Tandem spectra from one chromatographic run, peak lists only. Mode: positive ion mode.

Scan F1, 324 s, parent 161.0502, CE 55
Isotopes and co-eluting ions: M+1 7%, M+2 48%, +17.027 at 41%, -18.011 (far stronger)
56.9657:3 78.9978:3 84.9603:4 91.0549:2 97.0082:9 118.0653:5 120.0238:8 136.0549:2 138.0343:100 144.0809:11 161.0502:15

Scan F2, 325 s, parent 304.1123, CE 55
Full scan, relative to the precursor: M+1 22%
56.9656:3 85.0655:3 86.0970:4 91.0548:48 97.0081:9 130.0653:5 130.9329:2 152.0499:3 163.0547:33 181.0653:100 182.0687:5 186.0554:3 186.0707:8 197.0388:4 204.0811:8 214.0501:5 215.0494:7 230.0272:4 258.0223:19 281.0967:16 299.1073:21 304.1130:4

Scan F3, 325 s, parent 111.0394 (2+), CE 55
55.0551:15 68.9528:83 69.0707:26 70.9426:27 74.0277:14 83.0611:100 84.1890:14 86.9933:33 92.0864:16 93.0452:66 93.0704:14 95.0609:24 96.5314:51 100.0248:41 101.0255:17 101.4549:14 105.0038:87 105.5365:48 106.0045:33 164.1615:15 169.6219:15 208.2518:23

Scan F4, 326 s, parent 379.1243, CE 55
83.0611:4 93.0454:2 95.0610:3 110.0717:50 111.0751:5 156.0770:5 178.0778:55 179.0860:100 180.0891:28

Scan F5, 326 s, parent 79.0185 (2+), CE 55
55.4928:4 56.9656:100 58.5054:4 60.5572:4 60.6072:4 60.9872:3 65.4347:5 67.5106:11 67.9652:4 73.8713:5 76.5159:18 79.0187:6 79.0220:4 84.0491:4 85.5210:7 88.0237:7 95.0497:9 97.0081:96 97.0958:4 104.1542:4 105.6001:3 120.0239:15

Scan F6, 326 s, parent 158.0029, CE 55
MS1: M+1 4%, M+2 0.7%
60.9873:3 78.9977:34 97.0081:100 106.9924:41 120.0239:8 125.0028:58 130.0081:5 148.0185:3

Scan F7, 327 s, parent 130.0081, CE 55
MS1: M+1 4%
60.9873:6 78.9977:24 88.1126:3 97.0081:100 102.0135:4 103.0549:3 120.0239:24

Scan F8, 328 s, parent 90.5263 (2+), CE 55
56.9656:39 60.0451:5 65.0394:100 65.9373:7 65.9773:5 67.5106:10 68.4982:6 68.5002:5 68.5961:5 68.9529:23 71.4318:5 76.5159:12 77.5496:5 87.0047:7 88.5550:6 100.8590:5 107.0623:5 109.3281:5 113.9641:19 131.9747:6 140.1097:5 169.4726:5

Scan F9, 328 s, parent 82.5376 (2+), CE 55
55.0551:9 56.9656:83 58.5054:6 59.5219:6 62.0247:7 67.5107:13 71.0299:100 71.5300:4 71.5319:4 72.0286:9 76.5160:10 79.0186:4 80.0351:28 80.9321:3 82.5378:27 91.5430:3 94.0457:3 100.0249:25 118.0352:5 121.9580:4 123.0406:4 148.9690:7

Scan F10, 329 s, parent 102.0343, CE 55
60.9873:8 78.9977:29 97.0081:100

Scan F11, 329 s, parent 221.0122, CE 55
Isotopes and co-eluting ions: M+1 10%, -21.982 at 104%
56.9656:11 78.9978:5 84.9603:4 91.0548:100 92.0582:13 93.0704:4 97.0081:24 120.0238:3 120.0811:3 151.0336:5 169.0175:4 169.0441:17 170.0476:2 173.0393:2 174.9850:2 187.0280:3 197.0392:9 215.0496:14 216.0533:2

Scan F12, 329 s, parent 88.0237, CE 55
70.0659:100 88.0223:44

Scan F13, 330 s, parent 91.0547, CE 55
56.9657:4 65.0394:19 67.9145:1 80.9174:1 80.9203:1 80.9496:1 80.9774:1 91.0548:100

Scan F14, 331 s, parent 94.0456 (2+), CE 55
65.7274:10 67.0549:18 68.0503:39 71.0298:27 80.9320:15 81.9966:21 90.5314:15 91.0017:62 91.0549:19 91.4818:12 92.0001:15 99.5367:14 102.5095:11 110.3569:8 121.9582:66 123.9552:16 130.9585:71 132.9553:21 148.9690:100 150.9657:32 169.4949:9 171.9851:23

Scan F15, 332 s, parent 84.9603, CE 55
56.0503:5 56.9656:100 71.9526:27 84.9603:100

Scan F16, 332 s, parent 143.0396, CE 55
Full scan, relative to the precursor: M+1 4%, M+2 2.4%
50.0708:7 78.9976:30 84.9602:30 97.0081:100 102.0133:9 113.1036:7 120.0239:92 138.0344:44

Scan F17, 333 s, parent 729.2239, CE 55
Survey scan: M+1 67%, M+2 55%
70.0658:3 91.0547:3 95.0610:7 162.9927:5 169.9772:3 171.9931:100 174.0088:28 174.9928:29 178.0777:5 179.0855:17 180.0891:2 187.9881:4 190.0036:5 192.0193:7 198.0088:3 199.9881:32 201.9952:2 213.0195:11 215.0352:5 217.9986:62 236.0092:8 241.0140:9

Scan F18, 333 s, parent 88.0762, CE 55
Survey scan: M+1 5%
67.9526:1 70.0658:1 80.9115:1 88.0763:100

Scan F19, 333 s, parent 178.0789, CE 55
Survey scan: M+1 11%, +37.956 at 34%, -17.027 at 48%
91.0548:1 152.0621:1 160.0550:1 176.0622:1 178.0777:100

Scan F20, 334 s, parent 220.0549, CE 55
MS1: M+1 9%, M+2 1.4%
56.9656:4 78.9977:5 84.9603:2 91.0548:100 92.0581:4 93.0704:4 97.0081:24 120.0238:3 151.0335:5 169.0173:2 169.0441:16 171.0597:3 173.0389:2 197.0391:11 215.0496:17

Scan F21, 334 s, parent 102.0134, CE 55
60.9873:10 78.9977:29 97.0081:100

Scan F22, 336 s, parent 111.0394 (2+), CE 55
55.0551:9 68.0503:7 68.9528:25 68.9980:7 69.0706:9 70.9115:7 70.9426:7 83.0612:12 84.0815:8 86.9935:10 87.9941:8 90.5987:7 95.0609:100 96.5315:16 100.0249:11 105.0037:25 105.5368:6 106.0046:14 108.0392:8 123.0141:7 152.8192:6 203.4883:31

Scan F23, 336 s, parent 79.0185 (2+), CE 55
56.9656:100 60.9250:6 65.7481:5 67.3380:5 67.5107:18 71.2540:6 71.2900:6 74.2544:6 74.4184:6 76.5158:33 79.0220:9 88.0238:10 95.0497:19 97.0082:91 105.0452:6 109.0194:6 112.5599:5 113.9639:7 115.5633:5 120.0240:20 136.3766:5 139.1639:6

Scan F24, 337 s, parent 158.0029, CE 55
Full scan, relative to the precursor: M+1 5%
60.9873:3 78.9977:35 97.0082:100 106.9924:37 120.0240:9 125.0028:56 130.0083:5 148.0187:4

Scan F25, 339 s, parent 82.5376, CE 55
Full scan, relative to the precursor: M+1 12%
50.0353:2 55.0550:9 56.0503:5 56.9656:100 58.9988:4 60.9584:4 62.0247:6 71.0298:90 72.0285:8 77.0089:2 79.0185:5 80.0350:26 81.0336:2

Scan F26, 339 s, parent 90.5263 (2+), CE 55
56.9656:17 65.0394:100 67.5108:4 68.9528:23 71.2064:4 71.2688:3 77.6133:3 110.4524:4 113.9643:8

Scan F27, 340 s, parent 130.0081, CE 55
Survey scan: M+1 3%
60.9873:5 78.9977:24 88.1127:4 97.0081:100 102.0135:2 103.0548:4 120.0239:25

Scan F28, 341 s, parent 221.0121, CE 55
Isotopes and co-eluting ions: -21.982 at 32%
56.9656:16 78.9977:5 84.9604:8 91.0548:100 92.0582:13 93.0705:4 97.0081:25 151.0337:4 169.0174:6 169.0442:16 173.0394:2 187.0280:5 197.0390:9 215.0496:13 216.0533:2

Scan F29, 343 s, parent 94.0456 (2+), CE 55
53.0394:9 67.0551:33 68.0502:41 68.5763:9 71.0299:12 80.9319:8 82.4769:9 90.5315:10 91.0016:55 91.0550:12 91.4821:11 92.0002:18 102.5096:17 104.9082:19 121.9581:52 123.9548:9 130.9583:55 132.9554:16 148.9690:100 150.9658:26 171.9851:17 174.4087:9

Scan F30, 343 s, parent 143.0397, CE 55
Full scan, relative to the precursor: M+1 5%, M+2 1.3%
60.9873:15 61.0110:9 61.0454:9 65.9423:9 65.9780:12 69.0766:10 78.9977:57 79.9897:10 81.0636:13 84.9603:53 97.0080:94 102.0136:14 102.9709:10 117.0702:12 120.0240:100 138.0342:62 139.0845:9

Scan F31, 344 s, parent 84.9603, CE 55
56.0503:6 56.9656:100 67.0549:3 71.9526:26 84.9603:94

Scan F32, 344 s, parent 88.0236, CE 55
70.0659:100 88.0221:98

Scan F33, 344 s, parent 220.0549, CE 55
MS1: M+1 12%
56.9656:5 78.9977:4 84.9603:2 91.0548:100 92.0582:4 93.0705:4 97.0081:24 105.0703:3 120.0239:3 151.0336:6 169.0175:2 169.0442:17 171.0599:2 173.0395:2 197.0391:12 203.1433:7 215.0496:18

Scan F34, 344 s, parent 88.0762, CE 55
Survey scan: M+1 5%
61.0235:1 65.9025:1 65.9553:1 65.9832:1 70.0660:1 88.0763:100

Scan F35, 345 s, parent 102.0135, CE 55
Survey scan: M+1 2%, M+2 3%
60.9873:9 78.9977:28 97.0081:100 102.0135:2

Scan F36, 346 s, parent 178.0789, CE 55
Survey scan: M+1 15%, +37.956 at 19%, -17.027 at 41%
152.0621:1 176.0620:1 178.0777:100

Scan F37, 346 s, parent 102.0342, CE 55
60.9873:9 78.9977:29 97.0081:100

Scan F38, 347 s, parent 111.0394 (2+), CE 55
55.0552:17 61.0621:19 65.9344:18 68.5896:19 68.9527:87 68.9978:27 69.0708:19 70.9426:27 71.4077:19 74.4289:20 77.6400:18 81.0418:19 86.9933:30 87.9940:18 88.9529:32 95.0609:100 96.5313:38 105.0038:61 105.5366:50 106.0043:25 108.0393:21 204.6713:49

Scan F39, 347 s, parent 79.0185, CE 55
56.9656:100 58.7810:5 60.9874:8 63.9985:8 65.7750:5 65.8124:6 67.5107:17 71.2664:6 76.5158:21

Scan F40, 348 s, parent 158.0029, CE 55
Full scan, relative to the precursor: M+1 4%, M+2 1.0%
60.9873:3 78.9977:39 97.0081:100 106.9924:39 120.0239:7 125.0028:55 130.0082:5 148.0185:4

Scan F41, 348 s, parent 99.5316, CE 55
52.9066:5 53.9096:5 58.0295:100 60.9408:5 69.0342:60 71.0500:6 80.8788:5 82.0658:13

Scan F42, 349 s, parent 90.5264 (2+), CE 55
51.8574:6 52.1112:7 56.7438:6 56.9656:40 64.6248:7 65.0394:100 67.5107:14 68.9528:34 71.1868:7 74.3022:8 86.1798:7 87.0047:8 106.5426:7 113.9640:32 131.9740:8 161.8127:6

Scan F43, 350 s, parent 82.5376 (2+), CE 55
50.5169:4 55.0550:10 56.9656:100 58.5054:5 58.9986:4 59.5219:5 60.9585:4 62.0245:3 67.5107:14 71.0298:84 71.5299:5 72.0287:11 76.5158:13 79.0185:5 80.0350:32 82.5378:26 88.0237:7 91.5429:4 94.0457:4 100.0248:20 118.0352:6 121.9579:4

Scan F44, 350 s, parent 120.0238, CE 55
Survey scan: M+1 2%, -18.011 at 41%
61.0781:31 65.0391:31 65.9421:30 91.0548:66 97.0081:100 103.0547:77 120.0238:66

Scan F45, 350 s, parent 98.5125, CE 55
56.9656:100 68.9528:20 70.0659:4 72.9380:3 81.0705:3

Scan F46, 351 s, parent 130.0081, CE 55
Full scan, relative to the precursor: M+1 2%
60.9873:7 78.9977:27 88.1126:3 97.0081:100 102.0135:2 103.0547:2 120.0239:24

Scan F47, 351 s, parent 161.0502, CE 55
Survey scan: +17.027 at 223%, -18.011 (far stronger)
78.9977:3 97.0082:8 120.0240:10 136.0552:2 138.0343:100 144.0810:7 161.0503:14

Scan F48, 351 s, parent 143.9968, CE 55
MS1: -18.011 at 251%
60.9044:16 62.9299:54 78.9980:20 84.9604:78 97.0081:61 101.9792:12 120.0239:51 121.9665:100 138.0344:33 139.9517:13

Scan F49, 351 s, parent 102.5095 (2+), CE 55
60.9873:10 78.9977:32 97.0081:100 120.0239:19

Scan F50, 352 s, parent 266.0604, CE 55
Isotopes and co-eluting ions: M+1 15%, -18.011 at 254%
91.0547:27 93.0703:5 97.0081:8 106.9924:7 125.0028:12 138.0343:15 148.0186:5 162.1360:5 181.0440:9 197.0388:9 203.1432:9 204.1469:48 205.1491:5 212.0864:26 215.0492:6 219.1743:19 220.1778:100 221.1814:8 225.0339:11 238.0650:12 243.0443:13 256.0761:13

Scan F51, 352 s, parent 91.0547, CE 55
56.9656:7 60.0766:1 61.0796:1 63.0236:1 65.0394:15 65.9172:1 66.0150:1 88.0238:2 91.0548:100

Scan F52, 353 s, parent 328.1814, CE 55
69.0706:2 70.0658:3 86.0607:3 86.0971:21 87.1004:10 120.0237:2 176.0863:11 178.0780:22 179.0854:54 180.0897:100 181.0924:88 182.0957:9 285.1392:4 287.1548:3 304.8814:4 305.1656:3

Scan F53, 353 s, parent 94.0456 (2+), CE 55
53.0395:7 67.0550:14 68.0503:9 71.0298:6 73.9952:6 74.3282:6 80.9321:16 81.9966:10 91.0017:45 91.0549:11 91.4820:8 92.0002:13 102.5096:17 104.9083:11 121.9582:39 123.9551:18 130.9585:60 132.9554:16 139.9685:10 148.9690:100 150.9658:33 171.9849:21

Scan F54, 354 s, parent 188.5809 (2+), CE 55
56.9656:49 91.0549:62 105.0704:29 115.0545:33 118.0654:89 119.0688:20 132.0814:20 138.0343:18 142.0653:28 143.0733:25 144.0811:38 146.0603:100 148.0549:88 160.0552:62 166.0289:24 166.0657:47 170.0603:70 174.0677:24 175.0338:24 178.0657:53 202.0631:91 304.8727:74

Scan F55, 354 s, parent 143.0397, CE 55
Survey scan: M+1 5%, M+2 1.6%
60.9874:17 78.9978:32 80.0093:9 84.9604:25 97.0082:100 102.0135:13 120.0239:97 138.0342:61 143.0401:13

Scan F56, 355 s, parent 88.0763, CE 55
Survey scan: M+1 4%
70.0660:1 88.0763:100

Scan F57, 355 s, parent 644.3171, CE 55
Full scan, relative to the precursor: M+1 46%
70.0659:4 81.0342:3 84.0814:12 86.0971:4 96.0449:3 120.0814:3 122.0239:3 164.1074:4 178.0779:37 179.0858:100 180.0892:8 194.1182:3 210.1127:2 304.8754:5

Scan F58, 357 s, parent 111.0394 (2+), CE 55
55.0551:26 56.0504:21 68.4686:23 68.9528:64 68.9979:36 69.0707:29 70.9426:47 74.2084:28 83.0610:23 86.9934:39 93.0704:22 95.0609:56 96.5314:39 100.0248:38 100.0604:23 105.0037:100 105.5363:28 107.4766:23 124.9028:24 133.8141:21 180.5969:21 207.5017:42

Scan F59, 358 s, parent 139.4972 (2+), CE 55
50.9910:19 56.9657:22 69.0344:35 69.0455:29 71.1864:22 71.2835:22 74.6468:19 97.0652:30 98.8980:42 116.9666:49 116.9719:23 117.0853:19 117.7885:19 136.4288:20 142.5535:20 169.8648:20 174.9856:100 204.9858:65 222.9759:22 247.8161:20 259.1679:19 260.7655:18

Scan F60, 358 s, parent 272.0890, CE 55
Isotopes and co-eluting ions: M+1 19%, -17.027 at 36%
56.9657:3 84.9604:4 88.0223:4 91.0548:9 105.0704:3 111.0558:4 154.9079:3 154.9953:17 157.0112:3 166.9953:60 168.9745:11 169.0765:3 173.0059:100 174.9854:11 178.0118:3 178.0616:3 181.1338:3 182.9903:28 190.0114:7 196.0218:8 206.0068:4 211.0873:3

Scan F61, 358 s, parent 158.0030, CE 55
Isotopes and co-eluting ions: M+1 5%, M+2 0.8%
60.9873:3 78.9977:41 97.0081:100 106.9924:40 120.0238:10 125.0028:56 130.0082:5 148.0187:4

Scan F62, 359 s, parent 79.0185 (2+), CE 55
53.0394:3 56.9656:61 60.0452:3 60.3826:3 60.5114:3 60.9872:6 67.5106:10 68.4437:3 68.4459:3 72.9377:3 72.9825:3 74.1386:3 76.5159:16 76.6918:3 79.0185:6 85.5211:6 95.0496:11 97.0081:100 104.4216:3 115.4306:3 120.0238:12 141.9242:3

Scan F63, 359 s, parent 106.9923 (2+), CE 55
60.9873:3 64.9280:5 78.9977:22 79.0549:6 97.0081:100 102.0134:2 120.0238:13 203.0306:3

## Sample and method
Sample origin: Bacteroides thetaiotaomicron
Mass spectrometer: Thermo Q-Exactive HF
Strain: ATCC 29148
Material: microbial cells
Treatment: 13C-labelled inulin tracer
Method: Fmoc-derivatization-LC-HRMS
Time: 24 h
Title: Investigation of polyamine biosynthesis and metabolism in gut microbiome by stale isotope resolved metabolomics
